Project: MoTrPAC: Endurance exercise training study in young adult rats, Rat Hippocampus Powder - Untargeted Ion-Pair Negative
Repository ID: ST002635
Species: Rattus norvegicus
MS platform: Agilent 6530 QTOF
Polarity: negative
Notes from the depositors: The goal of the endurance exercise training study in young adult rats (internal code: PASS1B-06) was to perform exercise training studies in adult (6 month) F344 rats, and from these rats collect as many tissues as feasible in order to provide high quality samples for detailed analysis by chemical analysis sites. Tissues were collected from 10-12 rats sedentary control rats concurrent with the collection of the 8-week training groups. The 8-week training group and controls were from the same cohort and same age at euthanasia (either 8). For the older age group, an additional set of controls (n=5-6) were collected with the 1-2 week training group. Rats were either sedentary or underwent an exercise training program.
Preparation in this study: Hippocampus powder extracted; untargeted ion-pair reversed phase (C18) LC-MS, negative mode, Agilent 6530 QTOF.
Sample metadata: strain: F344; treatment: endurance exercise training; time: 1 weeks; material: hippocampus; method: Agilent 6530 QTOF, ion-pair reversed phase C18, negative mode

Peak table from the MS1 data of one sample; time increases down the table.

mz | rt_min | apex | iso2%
1038.949 | 6.77 | 2.8e3 | -
1119.003 | 6.77 | 2.7e3 | -
672.942 | 6.77 | 2.0e3 | -
477.016 | 6.77 | 2.0e3 | -
948.947 | 6.77 | 1.8e3 | -
1134.971 | 6.77 | 1.8e3 | -
341.004 | 6.77 | 1.6e3 | -
678.956 | 6.77 | 1.6e3 | -
938.977 | 6.77 | 1.5e3 | -
1060.932 | 6.77 | 1.5e3 | -
848.114 | 6.77 | 1.4e3 | -
570.282 | 6.77 | 1.3e3 | -
1142.945 | 6.77 | 1.2e3 | -
956.963 | 6.77 | 1.1e3 | -
946.989 | 6.79 | 2.8e3 | -
485.012 | 6.79 | 2.1e3 | -
1044.967 | 6.79 | 1.9e3 | -
470.998 | 6.79 | 1.5e3 | -
1052.948 | 6.79 | 1.2e3 | -
888.916 | 6.79 | 1.2e3 | -
389.097 | 6.80 | 4.0e3 | -
482.102 | 6.80 | 3.7e3 | -
770.061 | 6.82 | 4.7e3 | -
1023.134 | 6.82 | 4.3e3 | -
1195.143 | 6.82 | 4.0e3 | -
1039.097 | 6.82 | 3.4e3 | -
1099.129 | 6.82 | 3.1e3 | -
851.119 | 6.82 | 2.6e3 | -
1121.109 | 6.82 | 2.1e3 | -
605.970 | 6.82 | 1.1e3 | -
1158.202 | 6.84 | 4.7e3 | -
1017.118 | 6.84 | 4.0e3 | -
1170.159 | 6.84 | 3.6e3 | 55
1130.203 | 6.84 | 3.6e3 | -
841.093 | 6.84 | 3.2e3 | 56
1192.142 | 6.84 | 2.2e3 | -
1084.166 | 6.84 | 2.1e3 | -
588.087 | 6.84 | 1.8e3 | -
448.070 | 6.84 | 1.8e3 | -
1133.209 | 6.84 | 1.7e3 | -
325.991 | 6.84 | 1.7e3 | -
1189.251 | 6.84 | 1.6e3 | -
534.011 | 6.84 | 1.6e3 | -
863.077 | 6.84 | 1.6e3 | -
1176.173 | 6.84 | 1.6e3 | -
1167.144 | 6.84 | 1.5e3 | -
1096.122 | 6.84 | 1.5e3 | -
103.041 | 6.84 | 1.2e3 | -
1062.185 | 6.85 | 4.7e3 | -
905.131 | 6.85 | 4.7e3 | -
986.188 | 6.85 | 3.3e3 | -
1092.255 | 6.85 | 3.0e3 | -
1182.769 | 6.85 | 2.7e3 | -
895.171 | 6.85 | 2.4e3 | -
1103.744 | 6.85 | 2.0e3 | -
1178.765 | 6.85 | 1.9e3 | -
1153.738 | 6.85 | 1.8e3 | -
580.120 | 6.85 | 1.7e3 | -
1148.179 | 6.85 | 1.4e3 | -
1056.171 | 6.85 | 1.4e3 | -
738.038 | 6.85 | 1.3e3 | -
407.006 | 6.85 | 1.3e3 | -
1150.176 | 6.85 | 1.2e3 | -
179.046 | 6.85 | 1.2e3 | -
1170.783 | 6.87 | 4.4e3 | -
1114.237 | 6.87 | 3.8e3 | 44
1084.774 | 6.87 | 3.4e3 | -
1190.250 | 6.87 | 2.1e3 | -
1181.770 | 6.87 | 1.9e3 | -
1092.756 | 6.87 | 1.8e3 | -
508.101 | 6.87 | 1.8e3 | -
1183.266 | 6.87 | 1.7e3 | -
741.039 | 6.87 | 1.7e3 | -
1073.783 | 6.89 | 4.5e3 | -
1122.771 | 6.89 | 3.7e3 | -
920.244 | 6.89 | 2.7e3 | -
1133.760 | 6.89 | 2.6e3 | -
735.114 | 6.89 | 2.3e3 | -
128.036 | 6.89 | 2.1e3 | -
1018.223 | 6.89 | 1.6e3 | -
666.075 | 6.89 | 1.6e3 | -
739.040 | 6.89 | 1.4e3 | -
1066.224 | 6.89 | 1.4e3 | -
1190.753 | 6.89 | 1.2e3 | -
260.089 | 6.89 | 1.1e3 | -
166.018 | 6.90 | 4.4e3 | -
498.103 | 6.90 | 4.0e3 | -
1040.202 | 6.90 | 3.9e3 | -
1037.198 | 6.90 | 3.3e3 | -
143.047 | 6.90 | 3.0e3 | -
254.078 | 6.90 | 2.1e3 | -
735.052 | 6.90 | 1.2e3 | -
1095.767 | 6.90 | 1.1e3 | -
998.144 | 6.92 | 4.7e3 | -
329.062 | 6.92 | 3.5e3 | -
191.020 | 6.92 | 3.3e3 | -
1054.216 | 6.92 | 2.1e3 | -
1129.778 | 6.92 | 1.6e3 | -
1110.139 | 6.92 | 1.6e3 | -
1153.194 | 6.92 | 1.5e3 | -
129.019 | 6.92 | 1.4e3 | -
942.133 | 6.92 | 1.4e3 | -
740.038 | 6.92 | 1.3e3 | -
612.065 | 6.94 | 4.4e3 | -
734.121 | 6.94 | 3.4e3 | -
1000.142 | 6.94 | 2.6e3 | -
1140.771 | 6.94 | 2.2e3 | -
935.112 | 6.94 | 1.7e3 | -
659.124 | 6.94 | 1.5e3 | -
621.148 | 6.94 | 1.3e3 | -
177.035 | 6.94 | 1.2e3 | -
988.198 | 6.94 | 1.2e3 | -
806.057 | 6.94 | 1.1e3 | -
767.062 | 6.94 | 1.1e3 | -
1070.181 | 6.95 | 2.5e3 | -
361.996 | 6.95 | 1.9e3 | -
936.197 | 6.95 | 1.9e3 | -
585.982 | 6.95 | 1.7e3 | -
695.089 | 6.95 | 1.7e3 | -
416.975 | 6.95 | 1.6e3 | -
805.140 | 6.95 | 1.4e3 | -
993.103 | 6.95 | 1.2e3 | -
406.002 | 6.97 | 4.8e3 | -
941.129 | 6.97 | 4.0e3 | -
749.087 | 6.97 | 3.0e3 | -
680.001 | 6.97 | 2.6e3 | -
999.146 | 6.97 | 2.4e3 | -
861.076 | 6.97 | 1.4e3 | -
498.058 | 6.97 | 1.4e3 | -
1190.180 | 6.97 | 1.4e3 | -
1091.071 | 6.97 | 1.3e3 | -
665.988 | 6.97 | 1.3e3 | -
755.102 | 6.99 | 4.8e3 | -
446.098 | 6.99 | 4.2e3 | -
1098.180 | 6.99 | 3.6e3 | -
785.084 | 6.99 | 3.4e3 | -
1092.169 | 6.99 | 2.8e3 | -
875.090 | 6.99 | 2.6e3 | -
753.180 | 6.99 | 2.2e3 | -
629.115 | 6.99 | 2.2e3 | -
1114.144 | 6.99 | 2.2e3 | -
1188.195 | 6.99 | 2.1e3 | -
1132.122 | 6.99 | 2.0e3 | -
957.096 | 6.99 | 1.7e3 | -
1059.177 | 6.99 | 1.7e3 | -
475.983 | 6.99 | 1.7e3 | -
995.051 | 6.99 | 1.6e3 | -
484.913 | 6.99 | 1.6e3 | -
719.955 | 6.99 | 1.6e3 | -
979.083 | 6.99 | 1.5e3 | -
1009.067 | 6.99 | 1.5e3 | -
915.047 | 6.99 | 1.3e3 | -
853.080 | 6.99 | 1.3e3 | -
360.087 | 6.99 | 1.2e3 | -
691.061 | 6.99 | 1.1e3 | -
903.094 | 7.00 | 4.6e3 | -
1031.988 | 7.00 | 4.4e3 | -
1015.088 | 7.00 | 4.0e3 | -
730.112 | 7.00 | 3.9e3 | 21
865.161 | 7.00 | 3.3e3 | -
1001.068 | 7.00 | 2.5e3 | -
919.058 | 7.00 | 2.0e3 | -
791.099 | 7.00 | 2.0e3 | -
473.989 | 7.00 | 1.8e3 | -
1149.065 | 7.00 | 1.8e3 | -
803.054 | 7.00 | 1.6e3 | -
178.884 | 7.00 | 1.6e3 | -
1143.039 | 7.00 | 1.6e3 | -
634.046 | 7.00 | 1.6e3 | -
1075.111 | 7.00 | 1.6e3 | -
330.060 | 7.00 | 1.5e3 | -
338.066 | 7.00 | 1.5e3 | -
1061.086 | 7.00 | 1.5e3 | -
947.949 | 7.00 | 1.4e3 | -
611.143 | 7.00 | 1.4e3 | -
316.098 | 7.00 | 1.3e3 | -
1055.075 | 7.00 | 1.1e3 | -
410.060 | 7.00 | 1.1e3 | -
1127.081 | 7.00 | 1.1e3 | -
210.911 | 7.02 | 3.4e3 | -
672.003 | 7.02 | 3.0e3 | -
1031.052 | 7.02 | 2.5e3 | -
448.113 | 7.02 | 2.5e3 | -
490.927 | 7.02 | 2.4e3 | -
701.985 | 7.02 | 2.3e3 | -
819.996 | 7.02 | 2.3e3 | -
887.143 | 7.02 | 2.2e3 | -
596.010 | 7.02 | 2.2e3 | -
708.003 | 7.02 | 2.0e3 | -
746.040 | 7.02 | 1.9e3 | -
804.048 | 7.02 | 1.9e3 | -
596.904 | 7.02 | 1.8e3 | -
938.027 | 7.02 | 1.7e3 | -
1135.048 | 7.02 | 1.5e3 | -
807.065 | 7.02 | 1.5e3 | -
656.053 | 7.02 | 1.4e3 | -
1037.073 | 7.02 | 1.4e3 | -
799.959 | 7.02 | 1.4e3 | -
889.077 | 7.02 | 1.3e3 | -
784.000 | 7.02 | 1.2e3 | -
